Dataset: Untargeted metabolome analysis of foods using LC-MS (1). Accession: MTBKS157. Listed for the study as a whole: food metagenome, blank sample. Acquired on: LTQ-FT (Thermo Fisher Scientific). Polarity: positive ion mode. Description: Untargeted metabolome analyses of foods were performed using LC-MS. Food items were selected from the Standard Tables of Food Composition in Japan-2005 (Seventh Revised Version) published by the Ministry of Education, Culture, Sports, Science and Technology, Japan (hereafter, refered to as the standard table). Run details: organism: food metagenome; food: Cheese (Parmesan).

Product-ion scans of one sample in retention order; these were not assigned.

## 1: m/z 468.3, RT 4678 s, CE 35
184.0 74
450.4 100

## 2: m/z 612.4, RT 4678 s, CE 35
264.8 2
269.1 3
313.2 3
491.4 6
551.3 3
559.4 2
588.6 4
593.5 4
595.3 100

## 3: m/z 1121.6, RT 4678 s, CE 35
564.1 12
742.3 12
795.7 21
842.7 13
878.2 29
890.0 44
902.9 30
967.2 51
970.2 13
990.2 100
1033.4 23
1060.6 16
1068.0 15
1073.7 21

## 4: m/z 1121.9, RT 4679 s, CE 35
680.7 41
730.9 22
790.4 42
878.3 27
885.1 23
922.1 89
937.4 33
965.5 37
991.3 32
1008.3 51
1064.0 100
1089.9 36
1092.5 70
1104.5 21

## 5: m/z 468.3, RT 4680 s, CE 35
184.1 86
450.4 100

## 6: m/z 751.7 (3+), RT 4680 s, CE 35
991.2 100
1882.6 15
1909.5 12
1926.2 10
1933.9 29
1937.9 24
1960.7 19
1964.7 10
1973.1 62
1977.8 12
1981.0 9
1991.4 22
1994.4 36
1996.0 30

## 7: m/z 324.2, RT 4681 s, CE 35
268.2 100

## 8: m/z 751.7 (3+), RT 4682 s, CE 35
650.2 8
991.3 100
1059.4 8
1933.4 11
1944.8 10
1956.0 21
1968.3 30
1978.4 7
1986.3 81
1987.7 7
1990.6 9
1993.8 13
1996.1 23
1997.0 11

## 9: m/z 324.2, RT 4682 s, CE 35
268.1 100

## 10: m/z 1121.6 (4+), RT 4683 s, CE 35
1512.6 19
1839.8 15
1936.6 80
1937.6 18
1951.5 21
1960.6 15
1966.2 51
1968.6 30
1981.3 100
1984.5 23
1987.9 23
1993.7 54
1996.9 51
1998.7 18

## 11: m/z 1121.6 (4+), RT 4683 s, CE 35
1913.5 12
1925.0 8
1926.6 17
1939.9 8
1961.1 15
1967.5 21
1975.9 100
1977.5 6
1980.2 16
1984.9 14
1990.4 27
1991.0 7
1992.5 13
1996.0 11

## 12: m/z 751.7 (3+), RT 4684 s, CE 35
991.2 52
1914.7 29
1930.2 28
1936.5 42
1955.4 32
1966.4 11
1972.4 47
1973.9 75
1980.3 100
1986.8 11
1988.6 16
1990.7 14
1992.7 11
1999.2 98

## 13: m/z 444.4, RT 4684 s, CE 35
145.0 51
195.3 26
247.2 53
264.2 36
265.1 27
277.4 22
295.2 65
367.3 52
381.2 30
385.3 47
408.0 41
408.8 24
426.6 100
427.5 55

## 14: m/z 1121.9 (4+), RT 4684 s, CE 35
1913.7 30
1923.2 18
1946.9 20
1948.3 38
1955.8 31
1956.9 19
1959.1 22
1962.7 45
1968.1 67
1977.4 19
1984.2 25
1993.7 31
1995.8 23
1998.0 100

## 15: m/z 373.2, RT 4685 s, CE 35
131.0 7
193.4 8
230.9 6
240.3 5
243.1 6
253.2 5
256.9 4
281.3 6
285.2 5
336.2 9
337.2 7
339.3 6
354.9 13
355.5 100

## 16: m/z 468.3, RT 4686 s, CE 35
184.0 70
185.1 24
293.8 2
395.3 3
450.5 17
451.4 100

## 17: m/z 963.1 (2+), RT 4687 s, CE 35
665.9 10
682.2 16
758.7 9
802.1 100
818.0 20
818.6 6
1362.4 5
1883.6 19
1884.8 7
1896.7 7
1907.8 11
1910.8 16
1919.1 9
1924.9 6

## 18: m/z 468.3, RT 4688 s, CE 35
167.2 2
184.1 84
185.2 15
428.1 2
450.4 52
451.5 100

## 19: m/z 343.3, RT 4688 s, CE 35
165.1 2
279.0 3
297.3 17
307.2 3
325.3 100

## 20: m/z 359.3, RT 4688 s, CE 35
187.3 3
202.9 2
233.4 4
243.2 7
251.2 9
265.2 4
273.1 3
291.0 3
293.3 8
296.1 4
308.5 3
323.6 4
341.2 100

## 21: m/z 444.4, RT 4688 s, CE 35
145.0 83
153.1 42
166.9 31
265.1 58
295.1 71
313.4 60
327.1 80
367.5 78
385.4 42
395.1 31
398.2 42
425.7 72
426.4 100
427.6 51

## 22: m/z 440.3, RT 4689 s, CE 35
161.3 3
225.5 3
268.1 2
299.2 100
379.9 3
395.8 6
408.2 3
422.1 75
431.0 10
431.7 2

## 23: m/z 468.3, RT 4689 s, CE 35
184.0 71
185.0 13
410.9 3
450.4 61
451.4 100

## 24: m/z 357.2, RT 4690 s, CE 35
135.2 4
168.8 3
173.0 3
251.2 3
265.3 15
284.2 2
296.2 6
310.0 2
323.5 2
325.3 2
332.6 2
341.2 100

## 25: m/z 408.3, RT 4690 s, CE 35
185.1 15
193.2 16
201.1 27
239.0 15
242.9 16
306.4 28
313.4 15
323.4 36
337.5 29
341.4 76
366.9 75
372.2 43
373.2 26
390.2 100

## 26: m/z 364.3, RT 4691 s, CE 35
123.0 24
151.1 9
174.9 9
177.2 8
179.2 17
198.0 7
223.5 9
264.2 9
328.8 40
337.0 13
346.2 100
347.3 33
355.2 22
357.2 12

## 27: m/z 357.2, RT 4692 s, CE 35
136.9 3
190.9 3
251.3 12
269.3 3
283.5 2
315.4 4
323.3 8
336.8 4
341.3 100
342.2 3

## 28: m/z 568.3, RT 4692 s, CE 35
401.2 2
444.9 4
447.1 3
550.2 4
551.4 100

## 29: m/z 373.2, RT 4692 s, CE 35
201.1 6
225.0 11
245.3 5
265.1 8
279.3 7
280.1 5
281.2 13
304.2 8
315.6 9
327.1 5
337.2 5
338.3 5
355.3 100
358.7 14

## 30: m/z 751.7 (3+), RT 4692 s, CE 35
991.4 72
992.2 59
1814.6 47
1956.2 13
1963.9 34
1973.5 11
1978.1 13
1980.9 20
1981.9 10
1990.7 12
1991.7 91
1993.1 100
1993.8 20
1997.4 29

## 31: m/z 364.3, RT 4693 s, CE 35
119.9 21
151.0 7
203.0 8
225.1 8
247.3 19
275.9 8
300.6 15
302.5 9
305.1 8
318.2 17
325.9 8
329.3 22
346.3 100
347.3 42

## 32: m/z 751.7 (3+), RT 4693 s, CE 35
991.0 28
1836.6 10
1937.5 13
1943.9 9
1946.8 15
1967.3 11
1970.8 21
1978.5 100
1984.8 21
1986.5 12
1990.7 12
1993.9 9
1994.8 9
1998.5 18

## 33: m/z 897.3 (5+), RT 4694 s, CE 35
1898.1 15
1926.1 13
1930.2 29
1948.9 12
1964.7 32
1973.0 17
1975.3 15
1978.6 22
1981.1 22
1982.6 100
1985.4 12
1990.3 21
1995.0 13
1998.0 19

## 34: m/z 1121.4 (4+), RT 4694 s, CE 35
1247.7 23
1858.2 24
1908.2 21
1930.3 19
1945.3 27
1951.9 64
1959.9 20
1965.9 100
1968.2 18
1969.9 71
1981.4 69
1983.5 24
1984.8 67
1999.6 46

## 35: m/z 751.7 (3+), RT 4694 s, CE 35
650.2 7
924.0 9
991.5 100
992.2 39
1059.5 7
1862.9 13
1900.5 7
1907.5 13
1919.6 7
1954.9 22
1957.9 9
1972.4 13
1980.7 7
1988.4 13

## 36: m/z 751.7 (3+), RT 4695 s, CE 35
923.6 13
991.1 66
1936.9 12
1940.5 12
1948.5 13
1953.6 36
1954.7 86
1959.1 13
1965.8 100
1970.6 11
1971.4 33
1977.6 31
1986.3 32
1993.2 49

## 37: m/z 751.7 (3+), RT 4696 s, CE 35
661.1 5
855.1 4
923.9 12
991.3 100
992.2 11
1936.7 5
1950.1 5
1965.2 5
1977.5 7
1986.3 6
1991.3 5
1994.6 13
1996.9 12
1998.4 6

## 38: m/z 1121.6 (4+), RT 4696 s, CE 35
1196.0 10
1247.9 34
1348.3 15
1348.9 12
1872.8 21
1880.7 15
1939.9 16
1952.2 14
1954.6 18
1958.5 15
1970.2 27
1971.7 100
1978.7 13
1992.8 16

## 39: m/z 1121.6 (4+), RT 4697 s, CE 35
1897.5 49
1902.0 32
1903.8 36
1909.8 35
1939.6 76
1941.8 47
1967.8 32
1972.1 69
1973.8 34
1974.4 74
1976.7 51
1984.3 66
1994.2 97
1997.5 100

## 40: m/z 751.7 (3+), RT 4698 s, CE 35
991.0 8
1842.7 13
1869.9 9
1942.5 16
1946.9 12
1950.2 21
1954.7 100
1975.5 26
1976.5 15
1981.8 8
1986.3 7
1994.8 9
1996.7 16
1999.3 21

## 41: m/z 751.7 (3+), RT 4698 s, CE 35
650.0 6
855.2 4
923.8 12
991.3 100
992.1 19
1059.4 5
1093.4 7
1887.5 20
1948.0 4
1959.1 4
1976.5 4
1979.7 10
1984.8 4
1991.5 16

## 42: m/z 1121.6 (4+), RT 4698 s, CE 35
1092.3 21
1195.7 29
1248.1 26
1348.3 26
1871.5 24
1913.7 63
1927.0 25
1931.3 26
1963.5 31
1967.5 24
1976.5 32
1981.9 98
1987.5 59
1988.9 100

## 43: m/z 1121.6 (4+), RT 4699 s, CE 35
1008.6 42
1074.6 18
1196.2 51
1248.3 50
1267.4 25
1348.6 100
1913.0 28
1943.5 18
1955.5 34
1969.9 81
1984.9 77
1985.6 23
1989.1 33
1991.6 33

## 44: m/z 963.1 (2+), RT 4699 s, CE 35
665.9 34
758.7 16
796.1 15
801.9 100
802.6 31
1173.6 14
1207.9 26
1635.7 32
1816.4 12
1884.7 12
1885.6 43
1893.1 31
1921.3 63
1924.5 62

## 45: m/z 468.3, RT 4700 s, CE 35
184.1 86
444.8 3
450.4 100

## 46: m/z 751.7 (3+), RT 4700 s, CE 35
923.4 6
991.3 100
992.1 24
992.8 6
1059.4 9
1093.4 8
1918.3 8
1925.9 11
1929.2 8
1939.5 10
1956.8 8
1970.1 31
1982.1 10
1988.1 8

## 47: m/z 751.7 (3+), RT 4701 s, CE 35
650.3 8
661.4 5
924.1 12
991.4 100
992.2 54
1059.5 8
1060.4 6
1093.5 8
1906.8 12
1969.4 9
1970.7 17
1981.5 11
1993.9 6
1996.8 8

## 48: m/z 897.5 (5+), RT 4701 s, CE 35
1916.9 34
1951.7 45
1954.5 34
1963.5 29
1964.4 27
1974.8 25
1978.4 73
1979.4 100
1980.2 37
1983.0 82
1990.2 39
1992.0 25
1994.0 26
1995.4 61

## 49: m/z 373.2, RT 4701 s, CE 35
240.2 9
265.2 9
279.3 25
281.2 22
283.3 10
289.0 8
299.4 15
324.3 11
327.2 43
331.5 11
337.5 10
345.3 11
354.8 86
355.4 100

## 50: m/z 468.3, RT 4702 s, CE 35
184.0 79
273.6 2
450.4 100

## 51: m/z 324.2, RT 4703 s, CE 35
212.1 3
268.2 100
306.2 3

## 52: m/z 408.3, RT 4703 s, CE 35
141.2 26
149.1 12
179.2 13
203.1 14
213.3 15
236.1 11
323.4 27
332.5 19
355.4 29
366.7 16
390.3 100
391.1 43
391.7 26
392.9 18

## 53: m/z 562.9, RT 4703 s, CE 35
315.6 15
327.1 20
332.9 20
377.1 16
397.0 24
426.8 17
447.2 13
449.4 12
465.1 14
505.4 12
526.9 13
544.4 100
545.5 46
546.6 18

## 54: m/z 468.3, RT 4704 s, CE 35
184.1 69
400.8 2
450.4 100

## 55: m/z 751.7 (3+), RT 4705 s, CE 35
650.1 7
923.5 8
991.2 100
992.2 6
1853.8 12
1860.5 6
1913.6 6
1940.6 8
1959.0 9
1972.4 7
1986.7 21
1992.3 20
1993.8 22
1995.0 8

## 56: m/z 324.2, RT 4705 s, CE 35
212.2 2
268.2 100

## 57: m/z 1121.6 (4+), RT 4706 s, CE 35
1857.2 24
1874.8 16
1893.0 18
1921.8 52
1959.7 100
1961.8 58
1963.5 16
1974.8 21
1976.3 17
1978.8 49
1983.8 21
1986.4 42
1987.8 16
1991.0 23

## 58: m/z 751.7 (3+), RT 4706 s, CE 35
991.2 27
1879.5 24
1892.7 6
1932.9 10
1938.7 20
1965.8 28
1967.9 53
1970.3 8
1971.4 9
1972.1 8
1989.0 16
1994.1 100
1997.9 18
1999.0 20

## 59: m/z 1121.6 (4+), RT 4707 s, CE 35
1903.1 15
1905.6 26
1920.0 16
1923.0 15
1929.9 48
1938.3 22
1949.7 100
1955.8 29
1959.6 48
1972.4 15
1980.6 29
1983.8 16
1996.1 23
1999.2 58

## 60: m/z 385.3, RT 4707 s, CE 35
130.0 4
322.1 100
339.3 12
342.8 2
358.2 2
367.4 13
368.3 3

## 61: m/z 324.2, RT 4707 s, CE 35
212.1 3
268.2 100
306.3 2

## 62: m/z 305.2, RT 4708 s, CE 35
287.3 100

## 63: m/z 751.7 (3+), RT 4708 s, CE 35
650.0 14
991.2 100
1093.2 9
1818.9 9
1898.0 40
1917.4 8
1937.0 14
1943.5 9
1944.7 63
1948.6 14
1974.6 19
1980.9 11
1991.9 14
1992.9 46

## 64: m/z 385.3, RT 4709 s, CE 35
147.0 3
241.2 5
283.2 3
321.7 7
322.3 100
330.7 2
339.1 13
367.3 15

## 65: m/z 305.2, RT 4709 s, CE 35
287.2 100

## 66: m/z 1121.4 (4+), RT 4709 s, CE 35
990.1 5
1865.1 8
1883.2 7
1889.7 8
1907.8 16
1928.9 7
1940.1 7
1960.0 12
1965.3 100
1980.6 7
1983.6 26
1985.1 6
1990.9 9
1998.2 8

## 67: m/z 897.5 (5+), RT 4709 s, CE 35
1933.1 4
1937.7 6
1950.2 12
1960.6 3
1962.3 4
1975.2 42
1975.8 5
1979.0 3
1990.3 5
1992.0 13
1993.0 26
1993.8 5
1997.7 4
1999.2 100

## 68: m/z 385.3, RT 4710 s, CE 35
147.0 3
322.2 100
339.3 10
367.3 8
368.3 3

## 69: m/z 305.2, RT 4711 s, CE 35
287.2 100

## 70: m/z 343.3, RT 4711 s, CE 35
307.3 5
325.3 100

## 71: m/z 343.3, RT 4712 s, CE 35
307.3 3
325.3 100

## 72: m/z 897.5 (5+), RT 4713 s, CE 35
1764.3 27
1947.0 57
1956.2 73
1958.0 68
1967.9 41
1973.0 95
1973.7 46
1975.9 100
1977.2 45
1983.3 62
1986.4 45
1989.8 59
1995.1 39
1996.8 91

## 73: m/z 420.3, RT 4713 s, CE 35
275.8 4
305.1 100
305.8 2
327.2 2
328.7 5
333.3 3
342.5 3
353.4 4
371.2 7
374.2 5
389.0 5
401.2 3
402.3 16
403.5 5

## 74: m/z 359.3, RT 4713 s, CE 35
133.2 3
173.3 3
187.0 4
213.9 10
228.1 7
237.0 5
249.1 3
251.4 9
255.4 3
260.3 6
271.4 4
311.2 5
323.4 6
341.3 100

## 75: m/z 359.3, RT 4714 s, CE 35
133.1 5
211.1 6
224.0 4
239.1 3
247.3 2
249.3 3
251.4 11
265.3 18
285.1 4
296.5 11
310.2 3
313.4 4
323.6 6
341.3 100

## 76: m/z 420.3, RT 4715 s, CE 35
151.8 2
171.0 3
305.2 100
322.5 3
333.2 3
349.7 3
352.4 2
360.1 2
374.6 10
398.9 4
402.1 9
403.0 11
410.7 6
411.7 8

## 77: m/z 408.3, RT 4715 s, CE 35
145.0 12
265.2 25
281.3 12
284.7 36
288.9 12
305.2 100
316.0 37
341.2 26
343.2 20
359.3 28
364.1 26
372.8 19
390.6 31
399.7 68

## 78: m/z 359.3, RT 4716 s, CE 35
247.3 8
251.2 10
265.4 8
278.4 4
295.3 4
313.1 7
315.3 5
323.4 8
341.2 100

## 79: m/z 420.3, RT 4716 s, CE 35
211.2 2
279.0 4
305.1 100
305.8 3
333.4 5
368.3 4
370.9 11
373.4 4
374.6 18
375.3 5
385.4 4
388.9 13
402.2 23
403.2 7

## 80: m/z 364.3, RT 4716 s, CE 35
107.0 27
126.9 32
141.1 31
147.2 26
203.2 66
233.7 37
294.7 27
304.1 35
313.1 26
315.0 36
328.9 38
335.5 42
345.7 90
346.4 100

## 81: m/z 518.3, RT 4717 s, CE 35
184.1 82
267.3 4
339.3 3
384.3 3
397.7 8
401.3 3
417.1 3
450.7 4
476.7 3
485.6 2
499.5 7
500.4 100
501.5 8
509.5 7

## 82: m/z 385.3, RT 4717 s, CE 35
129.0 5
130.0 3
146.9 6
282.1 2
322.2 100
323.3 88
326.3 2
339.2 10
340.2 8
350.6 3
351.3 2
355.2 3
368.1 17

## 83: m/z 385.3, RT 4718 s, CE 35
242.3 3
244.1 3
268.2 3
314.3 4
322.2 84
323.2 100
339.2 7
340.2 13
344.7 4
362.3 3
366.6 3
368.3 18
369.3 7
377.4 3

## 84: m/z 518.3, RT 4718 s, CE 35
184.1 75
204.9 3
276.0 4
386.9 2
415.7 7
428.3 3
458.2 3
469.1 5
483.3 3
500.0 20
500.6 100
510.0 6

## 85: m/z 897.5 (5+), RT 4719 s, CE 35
1744.9 25
1895.5 48
1919.6 24
1938.0 100
1955.6 18
1956.4 31
1960.7 28
1966.3 17
1967.5 26
1970.2 29
1971.8 96
1984.8 24
1994.8 25
1995.5 47

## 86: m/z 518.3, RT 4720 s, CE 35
184.1 76
239.0 3
328.3 4
350.7 3
369.3 6
387.1 3
390.4 4
401.4 11
445.7 2
451.4 2
464.4 2
472.2 2
473.1 3
500.4 100

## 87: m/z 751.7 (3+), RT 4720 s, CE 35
991.0 100
1907.6 53
1925.3 16
1929.8 58
1937.6 33
1939.1 23
1953.9 19
1960.4 78
1984.7 44
1992.3 16
1993.7 37
1995.4 15
1996.1 19
1999.7 23

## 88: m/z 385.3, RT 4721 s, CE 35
129.0 7
147.2 7
276.1 3
294.8 3
300.3 3
322.2 93
323.2 100
336.3 2
339.0 9
340.4 18
342.5 4
350.5 3
368.2 13
369.1 8

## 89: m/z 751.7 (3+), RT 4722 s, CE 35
991.1 100
1866.6 27
1935.3 17
1936.2 24
1957.3 51
1958.3 27
1961.6 43
1964.3 71
1974.8 28
1986.8 27
1987.6 17
1992.5 16
1998.8 29
2000.0 62

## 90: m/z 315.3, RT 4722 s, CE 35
182.9 3
184.9 3
279.3 20
297.2 100

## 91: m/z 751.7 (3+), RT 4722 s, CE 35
923.8 15
991.0 100
991.8 99
1059.4 11
1093.9 12
1899.8 20
1900.5 20
1914.1 25
1935.7 21
1962.6 14
1977.5 23
1979.5 15
1983.6 23
1999.7 13
